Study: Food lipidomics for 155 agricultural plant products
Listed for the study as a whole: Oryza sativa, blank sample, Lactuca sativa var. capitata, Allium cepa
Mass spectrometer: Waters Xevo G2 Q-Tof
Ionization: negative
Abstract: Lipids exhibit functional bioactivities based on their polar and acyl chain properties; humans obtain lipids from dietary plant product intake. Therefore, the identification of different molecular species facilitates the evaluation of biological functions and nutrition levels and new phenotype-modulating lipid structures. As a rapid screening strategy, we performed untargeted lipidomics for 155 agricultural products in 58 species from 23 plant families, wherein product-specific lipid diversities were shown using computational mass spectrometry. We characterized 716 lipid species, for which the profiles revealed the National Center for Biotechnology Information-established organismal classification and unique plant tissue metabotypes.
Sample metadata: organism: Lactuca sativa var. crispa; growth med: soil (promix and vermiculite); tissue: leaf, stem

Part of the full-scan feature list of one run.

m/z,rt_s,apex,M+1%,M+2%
148.053,302,2.0e2,-,-
1061.681,302,1.6e2,-,-
671.475,302,7.1e2,-,-
995.553,302,4.3e2,-,-
772.589,302,4.2e2,-,-
928.641,302,1.8e2,-,-
195.808,302,1.7e2,-,-
856.603,302,5.4e2,-,-
1069.706,302,3.6e2,85,42
1044.693,302,5.0e2,-,-
843.597,302,4.0e2,-,-
927.628,303,6.7e2,-,-
883.661,303,2.7e2,-,-
153.865,303,2.3e2,-,-
946.508,303,1.7e2,-,-
901.683,303,4.0e2,-,-
505.417,303,2.2e2,-,-
912.704,303,1.8e2,-,-
942.644,303,2.6e2,-,-
844.596,303,2.4e2,-,-
1009.541,303,2.1e2,-,-
987.522,303,2.0e2,-,-
913.668,303,1.9e2,-,-
900.665,303,3.7e2,-,-
961.491,303,3.0e2,-,-
944.493,303,2.3e2,-,-
890.669,303,2.1e2,-,-
918.686,303,1.8e2,-,-
767.556,304,6.4e2,-,-
142.882,304,4.2e2,-,-
794.571,304,3.4e2,-,-
989.652,304,3.4e2,-,-
800.530,304,2.8e2,-,-
815.561,304,2.4e2,-,-
990.630,304,2.3e2,-,-
1007.504,304,2.2e2,-,-
999.541,304,5.1e2,-,-
987.501,304,4.4e2,-,-
968.559,304,3.1e2,-,-
1068.518,304,2.8e2,-,-
1005.524,304,2.2e2,-,-
638.507,304,1.8e2,-,-
1000.528,304,2.6e2,-,-
981.532,304,2.1e2,-,-
944.511,304,3.7e2,69,-
967.540,304,3.5e2,-,-
320.712,304,2.5e2,-,-
928.661,304,2.4e2,-,-
800.540,305,2.9e2,-,-
1011.547,305,2.9e2,-,-
822.571,305,2.7e2,-,-
137.010,305,2.0e2,-,-
694.452,305,5.2e2,-,-
195.810,305,4.1e2,-,-
973.541,305,2.8e2,-,-
148.051,305,2.3e2,-,-
841.592,305,5.9e2,-,-
637.505,305,5.0e2,-,-
1022.487,305,3.5e2,-,-
673.475,305,3.0e2,-,-
199.805,305,2.0e2,-,-
856.598,305,1.7e2,-,-
830.595,305,6.0e2,51,-
988.487,305,5.4e2,-,-
943.511,305,4.3e2,-,-
952.520,305,4.2e2,-,-
960.485,305,3.8e2,-,-
884.637,305,2.2e2,-,-
182.836,305,1.8e2,-,-
752.332,305,1.6e2,-,-
997.516,306,7.3e2,-,-
861.648,306,6.2e2,61,-
320.718,306,2.5e2,-,-
957.527,306,2.4e2,-,-
1022.517,306,4.3e2,-,-
986.517,306,6.2e2,-,-
1037.521,306,2.6e2,-,-
834.621,307,7.3e2,45,54
697.488,307,3.2e2,-,-
1085.487,307,3.1e2,-,-
144.877,307,2.4e2,-,-
1013.558,307,2.3e2,-,-
1012.536,307,2.2e2,-,-
1008.529,307,1.8e2,-,-
983.541,307,5.2e2,42,-
1021.484,307,4.3e2,-,-
626.553,307,4.1e2,58,-
862.639,307,3.1e2,-,-
142.885,307,2.7e2,-,-
984.536,307,2.5e2,-,-
124.050,307,2.0e2,-,-
1000.549,307,1.6e2,-,-
802.563,307,6.6e2,-,-
868.614,307,4.6e2,42,-
998.519,307,4.4e2,-,-
669.453,307,4.3e2,-,-
896.619,307,3.2e2,-,-
631.425,307,2.4e2,-,-
599.524,307,4.6e2,-,-
195.813,307,3.1e2,-,-
670.449,308,3.0e2,-,-
866.587,308,2.6e2,-,-
973.532,308,2.4e2,-,-
883.652,308,3.1e2,-,-
1014.490,308,2.5e2,-,-
850.596,308,1.9e2,-,-
860.635,308,6.8e2,-,-
1014.561,308,4.0e2,-,-
848.631,308,2.2e2,-,-
840.565,308,4.7e2,-,-
854.601,308,3.4e2,-,-
815.580,308,3.2e2,-,-
803.555,308,2.6e2,-,-
926.683,308,1.8e2,-,-
859.633,309,6.9e2,-,-
972.538,309,5.5e2,-,-
1021.470,309,2.1e2,-,-
1075.703,309,2.4e2,-,-
750.552,309,6.8e2,-,-
792.608,309,3.3e2,-,-
833.437,309,2.1e2,-,-
738.594,310,3.1e2,-,-
195.810,310,5.0e2,-,-
996.546,310,4.4e2,-,-
741.605,310,3.5e2,-,-
983.539,310,3.3e2,-,-
1581.095,310,3.2e2,-,-
322.720,310,2.6e2,-,-
1548.122,311,5.3e2,-,-
979.541,311,4.1e2,-,-
1021.565,311,3.7e2,72,-
1072.382,311,2.6e2,-,-
197.809,312,4.6e2,-,-
1027.438,312,2.2e2,-,-
1055.508,313,3.1e2,-,-
1039.459,313,2.7e2,-,-
1571.138,313,2.0e2,-,-
134.894,314,4.1e2,-,-
973.562,314,2.8e2,-,-
1037.462,315,5.4e2,-,-
1069.375,315,2.9e2,-,-
961.566,315,2.5e2,-,-
985.536,315,2.4e2,-,-
1084.378,315,2.0e2,-,-
822.607,317,6.0e2,45,-
1001.554,317,5.2e2,-,-
1096.476,317,4.2e2,38,-
1020.509,317,2.8e2,-,-
1059.598,317,2.6e2,-,-
1041.578,317,2.3e2,-,-
979.556,318,5.9e2,-,-
1029.573,318,3.4e2,-,-
1007.549,319,4.5e2,-,-
142.881,319,1.8e2,-,-
957.546,320,3.5e2,-,-
1004.692,320,2.5e2,-,-
109.042,321,5.9e2,-,-
106.043,321,2.2e2,-,-
671.460,321,4.6e2,-,-
938.694,321,4.0e2,-,-
1062.705,322,2.6e2,-,-
124.049,322,1.9e2,-,-
896.639,322,3.2e2,48,-
914.687,322,2.0e2,-,-
691.444,322,1.9e2,-,-
1111.539,323,6.1e2,53,32
752.578,323,5.5e2,-,-
1036.580,323,3.4e2,-,-
800.553,323,3.0e2,-,-
707.514,323,6.2e2,-,-
1049.546,323,5.3e2,-,-
741.614,323,5.2e2,45,-
744.609,323,3.6e2,-,-
830.593,323,2.9e2,-,-
856.596,323,2.7e2,-,-
1023.613,323,2.3e2,-,-
134.893,323,2.0e2,-,-
884.653,323,5.7e2,-,-
187.939,323,4.0e2,-,-
101.932,323,3.7e2,-,-
810.616,323,3.6e2,-,-
519.441,323,3.5e2,-,-
134.895,323,2.8e2,-,-
496.489,323,2.3e2,-,-
137.008,323,2.3e2,-,-
670.457,323,2.2e2,-,-
1037.561,323,2.1e2,-,-
925.670,323,3.2e2,-,-
928.498,323,2.5e2,-,-
495.479,324,7.4e2,-,-
655.620,324,7.1e2,-,-
912.669,324,6.4e2,71,-
486.471,324,5.0e2,-,-
939.694,324,4.8e2,-,-
794.623,324,3.2e2,-,-
940.672,324,2.8e2,-,-
941.717,324,2.6e2,-,-
870.609,324,7.1e2,-,-
811.621,324,7.1e2,-,-
987.540,324,5.7e2,90,-
722.617,324,1.9e2,-,-
547.468,324,1.7e2,-,-
719.606,324,6.2e2,71,-
697.479,324,4.2e2,-,-
857.634,324,3.7e2,-,-
844.606,324,3.1e2,-,-
724.622,324,3.0e2,-,-
836.522,324,1.7e2,-,-
684.604,324,5.6e2,-,-
951.526,324,5.6e2,-,-
734.564,324,5.0e2,58,-
865.662,324,3.6e2,-,-
519.451,324,3.5e2,-,-
732.607,324,1.7e2,-,-
636.598,325,7.2e2,-,-
751.636,325,3.9e2,-,-
756.611,325,3.4e2,-,-
137.006,325,2.2e2,-,-
725.610,326,6.5e2,-,-
822.593,326,5.3e2,-,-
669.454,326,4.5e2,-,-
721.622,326,3.8e2,-,-
738.640,326,3.6e2,-,-
182.839,326,2.3e2,-,-
927.496,326,1.9e2,-,-
668.626,326,1.9e2,-,-
709.623,326,5.5e2,-,-
813.632,326,5.3e2,-,-
696.469,326,5.0e2,-,-
728.613,326,4.8e2,-,-
784.590,326,2.6e2,-,-
758.467,326,2.5e2,-,-
320.717,326,1.8e2,-,-
728.600,327,6.8e2,-,-
714.617,327,4.4e2,-,-
830.591,327,2.7e2,-,-
783.597,327,5.2e2,-,-
803.591,327,5.0e2,-,-
804.590,327,4.4e2,-,-
1078.732,327,4.3e2,-,-
698.486,327,1.6e2,-,-
893.657,327,6.8e2,-,-
832.582,327,4.8e2,-,-
672.466,327,4.3e2,-,-
667.601,327,6.9e2,-,-
1001.758,327,4.0e2,-,-
735.562,327,3.7e2,-,-
911.667,327,3.1e2,-,-
144.882,327,2.9e2,-,-
142.883,327,2.5e2,-,-
999.569,328,6.5e2,-,-
974.727,328,5.8e2,67,-
1049.730,328,3.2e2,-,-
101.930,328,2.2e2,-,-
1000.737,328,7.0e2,52,-
995.571,328,5.8e2,85,-
797.595,328,4.6e2,-,-
857.616,328,4.5e2,-,-
696.474,328,4.3e2,-,-
1077.731,328,4.3e2,90,-
829.575,328,3.6e2,-,-
144.922,328,1.8e2,-,-
810.598,328,2.7e2,-,-
195.809,328,2.3e2,-,-
624.491,329,6.6e2,-,-
1000.750,329,5.8e2,-,-
857.603,329,4.6e2,-,-
409.405,329,3.8e2,-,-
1000.566,329,3.4e2,-,-
954.669,329,2.9e2,-,-
919.700,330,6.1e2,-,-
922.584,330,3.3e2,-,-
856.589,330,1.9e2,-,-
866.608,331,2.9e2,-,-
489.431,331,6.1e2,-,-
910.673,331,3.7e2,-,-
857.696,331,3.6e2,-,-
134.035,331,1.7e2,-,-
990.496,332,5.9e2,91,-
871.617,332,2.7e2,-,-
1453.013,332,2.1e2,-,-
1005.539,333,4.9e2,97,-
1012.571,333,3.9e2,85,-
992.523,333,3.6e2,-,-
531.444,333,3.1e2,-,-
697.481,333,2.8e2,-,-
840.591,333,2.5e2,-,-
1036.571,333,2.5e2,-,-
998.551,333,4.6e2,-,-
1015.557,333,2.5e2,-,-
1003.551,333,2.3e2,-,-
1005.723,334,4.3e2,90,-
826.678,334,3.7e2,49,-
795.599,334,2.3e2,-,-
873.693,335,3.7e2,-,-
896.580,335,2.6e2,-,-
587.510,335,4.0e2,-,-
840.577,335,2.8e2,-,-
890.676,335,2.6e2,-,-
863.655,335,2.1e2,-,-
123.057,335,1.9e2,-,-
672.476,336,3.9e2,-,-
675.596,336,3.0e2,-,-
669.462,336,2.9e2,-,-
830.618,336,2.9e2,-,-
704.601,336,6.0e2,-,-
696.468,336,3.6e2,-,-
706.609,336,3.2e2,-,-
927.707,336,2.3e2,-,-
869.623,337,5.1e2,-,-
828.602,337,4.1e2,-,-
693.448,337,3.6e2,-,-
668.616,337,3.6e2,-,-
722.462,337,3.3e2,-,-
197.809,337,3.3e2,-,-
710.636,337,5.3e2,-,-
148.052,337,4.0e2,-,-
624.489,337,3.0e2,-,-
968.557,337,1.7e2,-,-
637.594,338,6.0e2,63,-
731.624,338,4.0e2,-,-
911.675,338,3.2e2,-,-
694.461,338,1.8e2,-,-
1049.535,338,1.6e2,-,-
898.659,338,4.5e2,-,-
740.653,339,4.6e2,-,-
800.614,340,4.1e2,-,-
740.638,340,3.3e2,-,-
780.590,342,5.9e2,-,-
976.745,342,4.3e2,50,-
910.670,343,3.1e2,-,-
672.462,343,3.0e2,-,-
860.491,343,2.2e2,72,-
182.837,343,1.9e2,-,-
425.433,345,7.2e2,-,-
969.679,345,4.7e2,-,-
970.669,345,4.0e2,-,-
137.010,345,2.0e2,-,-
951.518,345,2.0e2,-,-
984.698,346,1.9e2,-,-
1031.700,346,4.5e2,-,-
830.602,346,3.3e2,-,-
1141.715,346,3.1e2,-,-
1028.734,346,2.7e2,-,-
873.646,347,2.8e2,-,-
859.621,347,6.0e2,-,-
1090.729,347,6.0e2,-,-
180.839,347,5.4e2,-,-
1031.687,347,4.0e2,-,-
887.651,348,6.8e2,-,-
1125.700,348,6.3e2,51,-
896.682,348,6.3e2,-,-
844.641,348,4.3e2,-,-
694.449,348,2.8e2,-,-
919.727,348,2.4e2,-,-
1009.720,348,2.0e2,-,-
670.459,348,1.9e2,-,-
717.612,348,1.7e2,-,-
813.619,348,6.8e2,-,-
697.472,348,4.3e2,-,-
106.041,348,2.2e2,-,-
144.880,348,3.3e2,-,-
814.559,348,2.6e2,-,-
1131.741,348,2.0e2,-,-
142.885,348,1.7e2,-,-
911.679,348,1.7e2,-,-
693.455,348,6.0e2,-,-
1008.745,348,4.2e2,-,-
899.646,348,3.1e2,-,-
935.718,348,2.4e2,-,-
669.441,348,2.3e2,-,-
137.029,348,1.6e2,-,-
109.041,349,7.2e2,-,-
1187.736,349,4.7e2,-,-
873.630,349,5.9e2,-,-
696.468,349,3.2e2,-,-
1009.763,349,2.4e2,-,-
922.584,349,2.0e2,-,-
934.625,350,3.0e2,-,-
868.610,350,5.1e2,-,-
1131.686,350,3.8e2,32,-
754.691,350,2.2e2,-,-
848.636,350,1.9e2,-,-
182.837,350,1.8e2,-,-
1070.719,350,1.7e2,-,-
940.708,350,6.6e2,-,-
556.516,350,3.6e2,-,-
136.052,350,3.5e2,-,-
322.712,350,2.0e2,-,-
602.521,350,1.8e2,-,-
767.662,350,5.1e2,-,-
715.618,351,2.2e2,-,-
798.624,351,4.6e2,-,-
1131.702,351,1.8e2,-,-
1007.738,351,4.6e2,-,-
1069.715,351,4.0e2,-,-
771.654,351,2.4e2,-,-
802.557,351,2.2e2,-,-
939.698,351,1.7e2,-,-
699.629,352,4.8e2,-,-
